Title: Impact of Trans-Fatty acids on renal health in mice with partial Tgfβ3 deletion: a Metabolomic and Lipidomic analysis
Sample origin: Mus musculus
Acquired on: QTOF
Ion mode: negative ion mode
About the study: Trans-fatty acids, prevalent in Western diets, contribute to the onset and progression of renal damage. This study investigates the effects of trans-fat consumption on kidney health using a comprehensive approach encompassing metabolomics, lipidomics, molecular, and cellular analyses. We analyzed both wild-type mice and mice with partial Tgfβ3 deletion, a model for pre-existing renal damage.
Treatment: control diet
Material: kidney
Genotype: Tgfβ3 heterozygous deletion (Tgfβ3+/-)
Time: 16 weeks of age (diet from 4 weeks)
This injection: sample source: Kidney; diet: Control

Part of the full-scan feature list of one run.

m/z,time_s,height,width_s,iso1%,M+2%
351.904,2009,2.3e3,35,-,-
232.892,2009,2.3e3,8,-,-
178.950,2009,2.2e3,8,-,-
372.899,2009,2.0e3,9,-,-
452.845,2009,2.0e3,8,-,-
418.894,2009,1.9e3,4,-,-
518.830,2009,1.9e3,6,-,-
664.766,2009,1.9e3,5,-,-
732.748,2009,1.8e3,5,-,-
596.779,2009,1.7e3,6,-,-
70.999,2009,1.7e3,9,-,-
470.819,2009,1.7e3,12,-,-
586.816,2009,1.6e3,8,-,-
140.995,2009,1.5e3,28,-,-
666.764,2009,1.4e3,10,-,-
724.952,2009,1.3e3,64,-,-
648.789,2009,1.3e3,5,-,-
497.845,2009,1.2e3,10,-,-
682.741,2009,1.2e3,5,-,-
144.943,2010,4.4e3,41,-,-
310.859,2010,3.6e3,8,-,-
164.928,2010,3.4e3,12,-,-
86.954,2010,2.7e3,595,-,-
294.884,2010,2.6e3,7,-,-
278.908,2010,2.6e3,8,-,-
308.906,2010,2.0e3,9,-,-
211.918,2010,2.0e3,26,-,-
598.779,2010,2.0e3,7,-,-
957.967,2010,1.9e3,928,-,-
435.816,2010,1.9e3,8,-,-
334.866,2010,1.8e3,10,-,-
612.757,2010,1.8e3,7,-,-
614.757,2010,1.6e3,7,-,-
616.758,2010,1.6e3,4,-,-
326.832,2010,1.4e3,9,-,-
303.883,2010,1.4e3,43,-,-
118.896,2010,1.4e3,56,-,-
580.803,2010,1.3e3,5,-,-
262.934,2010,1.3e3,5,-,-
874.941,2010,1.2e3,208,-,-
